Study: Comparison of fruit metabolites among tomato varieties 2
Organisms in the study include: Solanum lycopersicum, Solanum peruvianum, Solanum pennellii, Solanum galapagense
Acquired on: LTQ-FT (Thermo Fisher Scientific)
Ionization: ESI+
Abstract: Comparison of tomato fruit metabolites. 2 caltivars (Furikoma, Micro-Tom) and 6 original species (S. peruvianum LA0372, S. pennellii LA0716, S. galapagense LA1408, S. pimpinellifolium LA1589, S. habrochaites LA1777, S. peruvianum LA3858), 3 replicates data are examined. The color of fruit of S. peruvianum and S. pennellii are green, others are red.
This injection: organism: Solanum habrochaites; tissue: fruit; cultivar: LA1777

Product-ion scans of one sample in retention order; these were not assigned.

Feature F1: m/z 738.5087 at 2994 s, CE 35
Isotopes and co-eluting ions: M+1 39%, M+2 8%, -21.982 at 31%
- 597.4167,100%

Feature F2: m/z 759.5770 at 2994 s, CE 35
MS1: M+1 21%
- 502.2547,100%
- 496.2966,81%
- 503.5322,67%
- 478.3601,60%
- 281.2020,38%
- 481.4581,30%
- 597.2458,30%
- 415.1074,27%
- 508.9252,26%
- 520.1948,26%
- 671.7888,24%
- 618.4299,21%
- 265.0495,20%
- 587.5685,20%
- 479.2961,18%
- 610.1613,18%
- 738.1245,17%
- 282.1152,15%

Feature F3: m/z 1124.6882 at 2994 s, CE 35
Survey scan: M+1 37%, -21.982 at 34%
- 1066.5574,100%
- 1106.6281,23%
- 1065.6594,14%
- 995.5593,7%
- 1067.5542,4%
- 1105.9968,4%
- 1096.7538,4%
- 1038.6183,3%
- 899.2905,3%
- 864.4343,2%
- 1062.6917,2%
- 1107.4918,1%
- 882.5458,1%
- 994.5485,1%
- 949.5013,1%

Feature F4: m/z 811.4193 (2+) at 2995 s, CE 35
- 736.9225,100%
- 680.2191,47%
- 788.5425,19%
- 1165.4497,15%
- 681.0126,14%
- 666.2236,12%
- 722.9527,11%
- 793.6648,11%
- 1222.4949,8%
- 1066.4951,7%
- 1164.4841,6%
- 737.9012,6%
- 1166.5334,5%
- 667.0932,4%
- 1065.4999,4%
- 728.5403,4%
- 801.8876,3%
- 727.8283,3%

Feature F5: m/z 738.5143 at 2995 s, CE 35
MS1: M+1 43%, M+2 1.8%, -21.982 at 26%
- 597.4173,100%

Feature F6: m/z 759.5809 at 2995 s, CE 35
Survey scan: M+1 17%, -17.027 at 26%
- 503.4093,100%
- 496.5267,64%
- 282.0213,54%
- 251.9924,48%
- 502.5750,47%
- 478.4020,44%
- 699.3784,40%
- 574.5455,37%
- 310.8025,35%
- 608.8849,33%
- 741.4276,32%
- 687.8138,31%
- 437.8111,31%
- 576.3613,29%
- 599.1476,27%
- 429.3992,26%
- 280.9880,22%
- 547.2132,22%

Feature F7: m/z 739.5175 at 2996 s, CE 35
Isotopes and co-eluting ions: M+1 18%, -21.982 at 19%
- 598.3774,100%

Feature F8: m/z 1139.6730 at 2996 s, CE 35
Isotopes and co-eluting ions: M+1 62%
- 1081.5371,100%
- 1121.5267,38%
- 1010.4231,4%
- 1082.5376,4%
- 1053.5544,3%
- 1111.6851,3%
- 1122.5588,2%
- 914.4824,1%
- 1077.6379,1%

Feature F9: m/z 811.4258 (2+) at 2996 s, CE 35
- 736.7721,100%
- 680.2652,49%
- 737.4514,28%
- 666.3746,19%
- 788.3472,18%
- 681.0460,16%
- 1165.4891,16%
- 722.7822,14%
- 793.5733,9%
- 1164.4739,9%
- 1222.5393,7%
- 1066.4436,6%
- 1166.4431,6%
- 728.0677,5%
- 789.0551,5%
- 1065.4021,4%
- 802.1201,4%
- 1221.6447,4%

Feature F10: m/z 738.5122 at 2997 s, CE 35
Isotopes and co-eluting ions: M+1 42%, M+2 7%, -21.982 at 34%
- 597.3986,100%

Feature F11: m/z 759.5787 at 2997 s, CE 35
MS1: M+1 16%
- 478.3113,100%
- 502.7139,98%
- 496.5329,91%
- 479.2321,35%
- 497.3346,34%
- 540.1696,32%
- 282.0881,28%
- 430.0074,27%
- 495.8885,22%
- 692.4942,21%
- 575.9199,20%
- 741.6600,19%
- 576.5412,17%
- 723.6214,16%
- 642.2285,15%
- 491.4031,13%
- 266.2685,10%
- 419.4497,10%

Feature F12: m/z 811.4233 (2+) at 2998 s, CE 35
- 736.9193,100%
- 680.2275,35%
- 788.4980,17%
- 680.9980,13%
- 1165.4792,12%
- 722.9478,11%
- 666.1813,9%
- 1164.6165,8%
- 793.5644,7%
- 1222.4915,6%
- 1066.4556,5%
- 728.0050,5%
- 1166.6390,4%
- 666.8596,3%
- 1065.4343,3%
- 802.0136,3%
- 308.1498,2%
- 1221.4470,2%

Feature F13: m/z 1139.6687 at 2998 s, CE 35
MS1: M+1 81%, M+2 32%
- 1081.5616,100%
- 1121.5511,36%
- 1082.5344,4%
- 1010.4626,4%
- 1053.4607,3%
- 1111.5642,3%
- 1122.6719,2%
- 914.5355,1%

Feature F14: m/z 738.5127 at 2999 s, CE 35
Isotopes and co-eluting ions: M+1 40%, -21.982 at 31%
- 597.4016,100%

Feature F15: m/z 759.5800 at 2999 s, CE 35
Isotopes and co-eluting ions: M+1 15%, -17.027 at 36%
- 502.3840,100%
- 496.3823,53%
- 478.3147,46%
- 479.4453,44%
- 281.2279,36%
- 553.7833,29%
- 503.7232,26%
- 497.3740,25%
- 251.0271,16%
- 520.2762,15%
- 741.0215,12%
- 481.5703,12%
- 429.8425,11%
- 627.4496,11%
- 599.1234,10%
- 618.1873,10%
- 559.4059,10%
- 446.9633,10%

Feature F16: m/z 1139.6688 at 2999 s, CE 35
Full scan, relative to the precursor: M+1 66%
- 1081.5299,100%
- 1121.5461,40%
- 1010.5146,5%
- 1082.5570,4%
- 1111.5190,3%
- 1053.5780,3%
- 914.4875,2%
- 1122.5179,1%

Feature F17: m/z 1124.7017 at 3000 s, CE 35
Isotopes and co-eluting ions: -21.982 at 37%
- 1066.6023,100%
- 1106.5599,30%
- 1065.9253,26%
- 995.6223,7%
- 1067.5996,5%
- 1096.7266,4%
- 1038.7960,3%
- 994.8643,3%
- 1062.5552,2%
- 899.5627,2%
- 864.5940,2%
- 1038.0979,1%
- 949.6019,1%
- 1096.0129,1%
- 1107.7004,1%

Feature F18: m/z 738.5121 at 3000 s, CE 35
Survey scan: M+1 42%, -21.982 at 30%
- 597.4088,100%

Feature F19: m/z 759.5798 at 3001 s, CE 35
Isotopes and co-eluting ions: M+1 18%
- 502.4242,100%
- 496.3436,97%
- 281.0412,75%
- 479.3895,71%
- 478.5188,69%
- 428.9987,58%
- 742.3644,50%
- 521.3136,47%
- 265.2764,46%
- 737.0032,44%
- 575.3909,43%
- 299.8522,40%
- 541.5784,38%
- 503.4389,37%
- 647.5170,33%
- 497.3459,30%
- 439.4539,26%
- 576.9811,24%

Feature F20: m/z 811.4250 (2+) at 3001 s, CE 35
- 736.7463,100%
- 680.2559,49%
- 737.4705,31%
- 788.4734,24%
- 1165.5305,21%
- 722.8856,14%
- 680.9912,14%
- 666.1942,11%
- 1164.5515,10%
- 793.9611,9%
- 1222.4827,9%
- 1066.4397,7%
- 802.0952,5%
- 793.2542,4%
- 1166.4855,4%
- 666.9714,4%
- 1065.4558,4%
- 727.8273,3%

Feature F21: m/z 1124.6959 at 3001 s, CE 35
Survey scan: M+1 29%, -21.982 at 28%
- 1066.5865,100%
- 1065.6835,23%
- 1106.6615,23%
- 995.5325,7%
- 1105.8455,5%
- 1067.6093,4%
- 1096.6304,4%
- 1038.6932,2%
- 864.4995,2%
- 899.6371,2%
- 994.5503,2%
- 1062.6976,2%
- 1107.7214,1%
- 1037.9167,1%

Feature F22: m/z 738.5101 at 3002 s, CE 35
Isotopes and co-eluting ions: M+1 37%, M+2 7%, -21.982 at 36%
- 597.4252,100%

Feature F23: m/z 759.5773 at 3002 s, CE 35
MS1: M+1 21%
- 502.2970,100%
- 281.1907,27%
- 282.0383,25%
- 503.5753,19%
- 478.3279,17%
- 497.4268,17%
- 496.4814,16%
- 271.1234,14%
- 610.6442,14%
- 741.3022,12%
- 464.9864,10%
- 550.3109,10%
- 603.3604,10%
- 479.3892,8%
- 249.1071,8%
- 576.7169,7%
- 347.0459,7%
- 740.4772,6%

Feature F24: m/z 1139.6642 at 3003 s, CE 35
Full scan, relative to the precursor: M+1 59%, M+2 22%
- 1081.5200,100%
- 1121.5679,40%
- 1082.5435,5%
- 1010.4479,5%
- 1111.4773,3%
- 1053.5613,3%
- 1122.6777,2%
- 879.4448,1%
- 914.4841,1%

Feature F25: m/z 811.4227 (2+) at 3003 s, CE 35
- 736.7540,100%
- 680.3807,62%
- 737.4860,31%
- 1165.5680,16%
- 666.4976,15%
- 788.2878,14%
- 722.7643,11%
- 793.6234,10%
- 1164.6257,9%
- 1222.5168,9%
- 788.9759,7%
- 1066.3889,7%
- 1166.5804,6%
- 723.5057,5%
- 802.1018,5%
- 1065.5002,4%
- 1221.4297,4%
- 727.7431,4%

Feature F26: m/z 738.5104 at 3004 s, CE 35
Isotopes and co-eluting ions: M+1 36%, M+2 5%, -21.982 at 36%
- 597.3998,100%

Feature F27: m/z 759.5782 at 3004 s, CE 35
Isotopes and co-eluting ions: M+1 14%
- 496.4950,100%
- 502.2359,93%
- 497.6519,69%
- 503.2823,54%
- 520.3177,33%
- 429.3892,30%
- 574.3173,29%
- 281.3331,26%
- 359.0168,21%
- 369.1540,20%
- 326.1276,19%
- 733.6566,19%
- 557.1921,18%
- 741.6768,18%
- 575.5014,18%
- 478.5523,18%
- 742.7148,18%
- 445.8682,16%

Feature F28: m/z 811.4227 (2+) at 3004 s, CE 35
- 736.7455,100%
- 680.3766,59%
- 737.4995,37%
- 788.4471,23%
- 1165.5146,20%
- 722.9653,17%
- 666.2010,15%
- 1222.5682,9%
- 794.0071,8%
- 1066.5295,7%
- 1164.4849,7%
- 802.1008,7%
- 1166.5271,6%
- 728.6357,5%
- 1221.6814,5%
- 666.8928,5%
- 1065.4365,4%
- 793.3666,4%

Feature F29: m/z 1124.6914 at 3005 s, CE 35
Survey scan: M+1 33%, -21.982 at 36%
- 1066.6084,100%
- 1065.8011,42%
- 1106.6263,24%
- 1105.7826,8%
- 995.5848,7%
- 1038.6123,4%
- 1096.5933,4%
- 1067.6804,4%
- 994.5176,2%
- 1062.6484,2%
- 864.4781,2%
- 863.6648,2%
- 1095.4760,1%
- 949.6099,1%
- 1037.5629,1%
- 1107.5577,1%
- 899.5762,1%

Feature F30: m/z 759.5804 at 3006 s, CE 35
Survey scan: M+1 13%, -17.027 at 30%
- 503.3630,100%
- 502.3486,82%
- 696.9104,59%
- 521.4279,52%
- 519.9373,51%
- 282.1086,51%
- 496.1008,51%
- 574.5200,49%
- 478.4376,42%
- 741.9237,42%
- 637.1714,37%
- 618.3951,32%
- 513.3071,28%
- 497.2759,27%
- 356.3540,26%
- 600.3426,24%
- 465.3019,22%
- 713.3575,22%

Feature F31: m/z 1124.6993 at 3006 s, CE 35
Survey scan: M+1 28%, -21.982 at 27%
- 1066.5748,100%
- 1065.5781,29%
- 1106.6481,24%
- 995.5845,8%
- 1105.8358,8%
- 1067.6165,5%
- 1096.6130,4%
- 1038.6208,3%
- 994.6019,2%
- 864.4739,2%
- 863.5281,2%
- 899.6421,1%
- 1062.6873,1%
- 1107.7114,1%
- 1037.6555,1%
- 1095.8467,1%

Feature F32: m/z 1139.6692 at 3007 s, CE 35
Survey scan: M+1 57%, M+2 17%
- 1081.5587,100%
- 1121.5306,42%
- 1010.4591,6%
- 1082.5835,4%
- 1111.5715,3%
- 1053.5852,2%
- 1122.5857,2%
- 879.3221,1%
- 1077.5485,1%
- 914.4261,1%

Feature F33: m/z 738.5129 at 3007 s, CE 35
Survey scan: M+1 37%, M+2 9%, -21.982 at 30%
- 597.4139,100%

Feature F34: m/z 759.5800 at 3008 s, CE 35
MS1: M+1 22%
- 502.4926,100%
- 496.4647,71%
- 479.5258,59%
- 281.0966,35%
- 691.3767,35%
- 429.3683,30%
- 282.2347,29%
- 298.7608,29%
- 576.6205,29%
- 629.5690,25%
- 503.5447,24%
- 587.3569,22%
- 677.7022,21%
- 300.1740,16%
- 516.5883,16%
- 458.8574,15%
- 574.7300,13%
- 741.3474,12%

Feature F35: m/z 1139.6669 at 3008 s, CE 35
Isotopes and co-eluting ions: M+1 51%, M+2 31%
- 1081.5356,100%
- 1121.5804,39%
- 1082.5105,5%
- 1010.5535,4%
- 1111.6094,4%
- 1053.5161,3%
- 1122.5369,2%

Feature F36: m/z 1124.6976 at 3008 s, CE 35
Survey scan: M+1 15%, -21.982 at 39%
- 1066.5771,100%
- 1065.5724,24%
- 1106.6191,22%
- 995.5861,7%
- 1105.7339,6%
- 1067.5131,4%
- 1038.6255,4%
- 1096.6385,3%
- 994.5249,2%
- 864.4523,2%
- 1062.6123,2%
- 1095.9106,2%
- 899.6277,2%
- 1037.6846,1%
- 863.4292,1%
- 949.7421,1%
- 1107.6772,1%

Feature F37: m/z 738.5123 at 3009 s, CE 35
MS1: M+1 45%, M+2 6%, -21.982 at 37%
- 597.4131,100%

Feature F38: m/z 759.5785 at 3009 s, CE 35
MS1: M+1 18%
- 496.2776,100%
- 478.5531,94%
- 281.2417,92%
- 502.3694,87%
- 597.8266,66%
- 497.0073,63%
- 503.4987,55%
- 575.7330,40%
- 281.9702,28%
- 480.3048,28%
- 325.0353,27%
- 739.6489,27%
- 574.1784,21%
- 671.5851,21%
- 328.1746,19%
- 479.1624,18%
- 585.5024,17%
- 428.1387,16%

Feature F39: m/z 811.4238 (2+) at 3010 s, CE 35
- 736.7705,100%
- 680.2034,49%
- 737.5013,27%
- 788.5206,26%
- 1165.5176,19%
- 666.3589,18%
- 722.7159,13%
- 680.9556,12%
- 1066.3864,8%
- 1164.4966,8%
- 794.0748,7%
- 1222.5018,7%
- 728.2723,6%
- 723.5916,5%
- 793.3312,5%
- 802.0812,4%
- 780.3931,4%
- 1166.5710,4%

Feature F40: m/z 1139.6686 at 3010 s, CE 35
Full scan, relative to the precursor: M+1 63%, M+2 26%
- 1081.5283,100%
- 1121.5997,38%
- 1010.4788,4%
- 1082.5238,3%
- 1053.5948,3%
- 1111.5507,3%
- 914.4551,2%
- 1122.6128,1%
- 879.4861,1%

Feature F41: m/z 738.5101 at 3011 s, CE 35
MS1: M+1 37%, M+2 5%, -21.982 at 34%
- 597.4342,100%

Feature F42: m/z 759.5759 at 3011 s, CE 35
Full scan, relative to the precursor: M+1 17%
- 502.4665,100%
- 496.4311,75%
- 479.3696,64%
- 503.5416,63%
- 478.4597,45%
- 282.0793,31%
- 250.1516,28%
- 678.9332,22%
- 497.5130,20%
- 451.6631,20%
- 576.3032,18%
- 369.2785,17%
- 741.1472,15%
- 722.8602,15%
- 465.4128,14%
- 281.2425,13%
- 721.8220,12%
- 533.4664,12%

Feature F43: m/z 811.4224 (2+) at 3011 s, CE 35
- 736.7544,100%
- 680.4894,64%
- 737.4852,28%
- 788.5143,21%
- 1165.5322,20%
- 722.9661,16%
- 666.1605,13%
- 1222.5798,11%
- 679.8196,10%
- 1164.5089,9%
- 1166.4290,6%
- 1066.5135,6%
- 794.0347,6%
- 793.3576,6%
- 1065.4948,6%
- 1221.7061,5%
- 995.4959,5%
- 667.1213,4%

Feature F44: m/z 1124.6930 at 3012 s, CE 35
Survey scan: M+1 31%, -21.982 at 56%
- 1066.6377,100%
- 1106.5444,32%
- 1065.8920,21%
- 995.5955,7%
- 1038.5626,4%
- 1067.6136,3%
- 1096.4802,3%
- 864.5515,2%
- 994.7271,2%
- 1062.7209,2%
- 899.6661,1%
- 1107.6023,1%

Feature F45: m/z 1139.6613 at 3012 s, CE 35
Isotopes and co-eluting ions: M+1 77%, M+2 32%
- 1081.5552,100%
- 1121.5605,40%
- 1082.5695,4%
- 1010.5513,4%
- 1053.5277,3%
- 1111.5247,3%
- 914.5099,1%
- 1122.5861,1%

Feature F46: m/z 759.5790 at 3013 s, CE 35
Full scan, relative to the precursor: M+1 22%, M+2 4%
- 496.4256,100%
- 502.2778,98%
- 618.5612,73%
- 503.2043,56%
- 497.4515,43%
- 471.5182,35%
- 281.0439,34%
- 319.3694,29%
- 699.6113,27%
- 740.8444,25%
- 282.1330,25%
- 348.6598,23%
- 416.2163,20%
- 521.3375,19%
- 501.4188,19%
- 218.1040,17%
- 520.2228,16%
- 237.1712,15%

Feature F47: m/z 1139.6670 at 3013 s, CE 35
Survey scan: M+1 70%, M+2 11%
- 1081.5402,100%
- 1121.5256,36%
- 1082.6460,4%
- 1010.4674,3%
- 1111.5701,3%
- 1053.6038,2%
- 1122.6813,1%
- 914.4440,1%

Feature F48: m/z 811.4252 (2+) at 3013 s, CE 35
- 736.9241,100%
- 680.1786,35%
- 788.5402,20%
- 680.9533,15%
- 1165.4489,14%
- 722.8317,13%
- 666.2123,10%
- 1066.4586,7%
- 1222.5724,6%
- 1164.4116,5%
- 793.8947,5%
- 1166.4845,4%
- 737.9669,4%
- 1065.4839,4%
- 995.4853,4%
- 666.9844,3%
- 793.2619,3%
- 728.0804,3%

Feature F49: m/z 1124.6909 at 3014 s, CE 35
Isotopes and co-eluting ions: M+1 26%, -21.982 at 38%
- 1066.6162,100%
- 1065.6704,49%
- 1106.6265,23%
- 1105.7361,13%
- 995.5765,7%
- 994.5834,4%
- 1038.6880,4%
- 1096.5828,3%
- 1067.5022,3%
- 1095.7654,2%
- 1037.6802,2%
- 899.6299,2%
- 864.4354,2%
- 863.5560,2%
- 1062.7572,1%
- 898.5057,1%
- 949.6656,1%

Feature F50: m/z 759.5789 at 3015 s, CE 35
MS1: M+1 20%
- 478.3317,100%
- 502.3210,88%
- 496.3604,82%
- 281.1561,68%
- 497.4153,60%
- 479.2849,43%
- 503.3061,31%
- 669.5632,28%
- 504.2134,25%
- 249.0271,23%
- 328.2700,22%
- 715.2437,21%
- 630.1161,19%
- 668.5309,14%
- 461.4006,14%
- 597.4539,14%
- 355.1768,13%
- 615.4105,12%

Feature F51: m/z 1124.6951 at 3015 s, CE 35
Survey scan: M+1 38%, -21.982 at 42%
- 1066.6195,100%
- 1106.6089,26%
- 1065.7512,19%
- 995.5974,7%
- 1067.6509,5%
- 1096.6566,4%
- 1038.6304,4%
- 1105.7404,3%
- 994.7236,2%
- 899.4883,2%
- 864.6028,2%
- 1062.6313,2%
- 1107.7281,1%
- 967.6024,1%

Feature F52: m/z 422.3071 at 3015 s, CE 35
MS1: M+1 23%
- 144.0983,100%
- 226.1364,13%
- 404.3799,13%
- 182.1265,8%
- 252.1912,4%
- 168.1077,3%
- 156.1225,3%
- 238.1355,3%
- 240.2245,3%
- 279.1944,3%
- 183.1057,3%
- 194.1742,2%
- 352.2837,2%
- 239.1515,2%
- 212.2144,2%
- 127.1308,2%
- 376.3394,2%
- 196.2137,2%

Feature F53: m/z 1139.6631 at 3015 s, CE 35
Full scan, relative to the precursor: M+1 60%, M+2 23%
- 1081.5527,100%
- 1121.5740,41%
- 1010.5781,4%
- 1082.5079,4%
- 1053.5378,3%
- 1111.5809,3%
- 1122.5812,2%
- 914.4899,2%
- 879.3950,1%

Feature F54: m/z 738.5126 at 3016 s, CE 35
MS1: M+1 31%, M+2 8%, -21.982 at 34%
- 597.4021,100%

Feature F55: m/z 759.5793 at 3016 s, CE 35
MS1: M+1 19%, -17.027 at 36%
- 496.4073,100%
- 281.0663,100%
- 503.5279,63%
- 502.3002,58%
- 670.9995,55%
- 478.4553,53%
- 651.5338,41%
- 479.4699,40%
- 680.0201,24%
- 553.4062,22%
- 572.6175,19%
- 601.7653,18%
- 661.8966,18%
- 429.2440,18%
- 576.3623,17%
- 428.4719,17%
- 537.2957,16%
- 618.3358,16%

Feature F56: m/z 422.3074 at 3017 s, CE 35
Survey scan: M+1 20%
- 144.0939,100%
- 226.1705,14%
- 404.3558,13%
- 182.1959,6%
- 156.1010,3%
- 240.1933,3%
- 238.2566,3%
- 168.1085,3%
- 252.2154,3%
- 212.2159,3%
- 376.3315,3%
- 239.2120,2%
- 352.3641,2%
- 298.2694,2%
- 279.2775,2%
- 127.1153,2%
- 324.2580,2%
- 280.2934,2%

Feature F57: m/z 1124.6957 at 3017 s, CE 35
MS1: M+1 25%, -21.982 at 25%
- 1066.6301,100%
- 1065.8333,27%
- 1106.5758,25%
- 995.6093,8%
- 1105.7837,5%
- 1067.6841,4%
- 1096.5598,4%
- 1038.6897,3%
- 864.4971,2%
- 994.7129,2%
- 1062.7427,2%
- 899.6146,1%
- 949.6765,1%
- 882.5034,1%
- 1095.7219,1%

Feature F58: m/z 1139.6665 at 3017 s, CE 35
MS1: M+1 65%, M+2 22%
- 1081.5637,100%
- 1121.5359,40%
- 1082.5315,4%
- 1010.5310,4%
- 1053.6121,3%
- 1111.5757,3%
- 1122.4908,2%
- 914.4633,1%

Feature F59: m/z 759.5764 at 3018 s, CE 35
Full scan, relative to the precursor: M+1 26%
- 503.4099,100%
- 281.1417,69%
- 502.3316,56%
- 496.3296,56%
- 282.0895,53%
- 478.3889,52%
- 341.9933,45%
- 479.3996,39%
- 741.3626,31%
- 521.4008,24%
- 497.1884,23%
- 520.5312,21%
- 290.9913,20%
- 618.6791,18%
- 742.8607,18%
- 248.9899,13%
- 324.9362,12%
- 341.1372,12%

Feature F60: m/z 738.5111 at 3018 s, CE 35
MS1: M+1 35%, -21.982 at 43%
- 597.3882,100%

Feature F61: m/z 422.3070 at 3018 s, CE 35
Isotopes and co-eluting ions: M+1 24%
- 144.0859,100%
- 226.2650,13%
- 404.3393,13%
- 182.0632,9%
- 143.0592,6%
- 239.1271,3%
- 238.1314,3%
- 279.2139,3%
- 156.1242,3%
- 168.0846,3%
- 183.1592,3%
- 324.2379,3%
- 252.2043,3%
- 240.2398,2%
- 376.3022,2%
- 253.2485,2%
- 180.2078,2%
- 212.1749,2%

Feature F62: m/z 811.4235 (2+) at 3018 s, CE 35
- 737.0380,100%
- 680.2064,45%
- 736.4328,20%
- 680.9075,18%
- 1165.5457,18%
- 788.5213,16%
- 793.6576,10%
- 666.1780,9%
- 722.7756,9%
- 1222.5149,7%
- 1066.4401,7%
- 1164.5107,6%
- 737.8671,6%
- 723.3967,6%
- 1166.5940,5%
- 728.1352,4%
- 802.2546,3%
- 1221.4570,3%

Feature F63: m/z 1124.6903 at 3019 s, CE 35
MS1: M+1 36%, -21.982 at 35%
- 1066.6289,100%
- 1106.5411,28%
- 1065.8494,25%
- 995.6302,7%
- 1067.5992,5%
- 1038.6415,4%
- 1096.6326,4%
- 994.9062,4%
- 864.4475,3%
- 1062.7554,2%
- 949.7443,2%
- 899.5327,2%
- 863.4067,1%
- 1107.2595,1%

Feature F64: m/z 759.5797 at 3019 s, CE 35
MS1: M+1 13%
- 496.5371,100%
- 502.3885,73%
- 281.9599,65%
- 478.4575,61%
- 281.0374,51%
- 576.5150,28%
- 430.1616,23%
- 470.4346,19%
- 741.6265,17%
- 497.4148,15%
- 504.4780,14%
- 250.1378,12%
- 617.6015,12%
- 477.2466,11%
- 520.6763,11%
- 318.0367,10%
- 698.1349,10%
- 750.0547,10%

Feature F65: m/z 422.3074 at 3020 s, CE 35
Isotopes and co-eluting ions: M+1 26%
- 144.0718,100%
- 226.1645,14%
- 404.3860,14%
- 182.1628,10%
- 238.1824,4%
- 298.1507,3%
- 168.0863,3%
- 252.2518,3%
- 240.1896,3%
- 239.2782,3%
- 279.1923,3%
- 156.1247,3%
- 324.3171,2%
- 352.3167,2%
- 376.3418,2%
- 183.1517,2%
- 311.2112,2%
- 127.1700,2%

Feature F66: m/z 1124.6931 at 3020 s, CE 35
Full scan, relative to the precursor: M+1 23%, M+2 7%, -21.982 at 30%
- 1066.6313,100%
- 1065.7648,49%
- 1106.6217,25%
- 1105.7742,10%
- 995.5168,8%
- 994.5393,4%
- 1038.6292,4%
- 1096.5576,4%
- 1067.6157,3%
- 864.4747,2%
- 1095.7739,2%
- 1062.7881,2%
- 1037.5671,2%
- 899.5560,1%
- 949.6416,1%
- 863.4468,1%
- 882.4570,1%

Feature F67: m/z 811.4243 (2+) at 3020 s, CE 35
- 736.7701,100%
- 680.4630,50%
- 737.4851,34%
- 788.5527,28%
- 1165.5248,18%
- 666.4086,16%
- 722.9968,16%
- 793.6370,13%
- 679.8016,8%
- 1066.4221,8%
- 1164.5696,8%
- 1222.4697,7%
- 1166.5022,6%
- 728.4280,5%
- 802.1600,5%
- 1223.6088,5%
- 1065.5820,4%
- 1221.5618,4%

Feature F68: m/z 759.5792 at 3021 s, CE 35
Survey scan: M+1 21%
- 502.3707,100%
- 496.4626,55%
- 618.3729,45%
- 575.5242,37%
- 503.4609,36%
- 282.1617,33%
- 341.0028,26%
- 497.2182,25%
- 392.1271,17%
- 281.1503,16%
- 587.4742,14%
- 741.7850,12%
- 576.4336,12%
- 478.3470,10%
- 416.0638,9%
- 265.2151,8%
- 645.5759,7%
- 504.2292,7%

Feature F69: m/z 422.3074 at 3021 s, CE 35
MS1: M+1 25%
- 144.1273,100%
- 226.1410,16%
- 404.3368,13%
- 182.1066,8%
- 143.1717,6%
- 168.0764,4%
- 238.1412,3%
- 240.1922,3%
- 352.2882,3%
- 252.1770,3%
- 156.1227,3%
- 324.2274,3%
- 127.1429,2%
- 183.1931,2%
- 196.1667,2%
- 266.2325,2%
- 298.1251,2%
- 239.2239,2%

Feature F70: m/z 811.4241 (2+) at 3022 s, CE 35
- 736.9244,100%
- 680.1900,38%
- 788.4929,18%
- 680.9547,16%
- 1165.5249,13%
- 722.7459,10%
- 666.2438,9%
- 793.6186,8%
- 1164.6583,8%
- 1222.5830,6%
- 728.0274,6%
- 1066.4419,6%
- 723.4222,4%
- 737.9189,4%
- 1166.5479,4%
- 667.0743,3%
- 794.4433,3%
- 1067.4210,3%

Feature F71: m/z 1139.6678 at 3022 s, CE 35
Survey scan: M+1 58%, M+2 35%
- 1081.5685,100%
- 1121.5521,42%
- 1082.5372,5%
- 1111.5680,3%
- 1010.6299,3%
- 1053.4200,3%
- 1122.5032,2%
- 879.4929,1%

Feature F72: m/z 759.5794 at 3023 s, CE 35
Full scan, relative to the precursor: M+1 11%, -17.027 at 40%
- 502.4558,100%
- 503.4500,88%
- 281.0914,56%
- 496.3127,52%
- 342.1994,49%
- 478.2324,32%
- 525.3814,32%
- 598.8502,20%
- 415.3152,18%
- 618.5309,16%
- 486.1771,16%
- 264.9660,16%
- 329.1400,15%
- 708.4703,14%
- 698.3146,13%
- 736.7054,12%
- 504.3403,12%
- 353.3300,11%

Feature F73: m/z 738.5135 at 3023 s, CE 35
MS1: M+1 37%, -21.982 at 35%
- 597.3775,100%

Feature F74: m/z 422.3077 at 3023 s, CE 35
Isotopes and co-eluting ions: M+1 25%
- 226.2001,100%
- 404.3839,99%
- 182.1144,66%
- 143.1788,53%
- 239.1675,22%
- 168.1716,21%
- 252.1937,21%
- 253.2470,19%
- 183.1341,19%
- 324.2450,18%
- 196.1082,18%
- 212.2053,17%
- 280.1990,17%
- 279.1893,16%
- 298.2810,16%
- 195.0848,16%
- 156.2046,15%
- 266.1985,14%
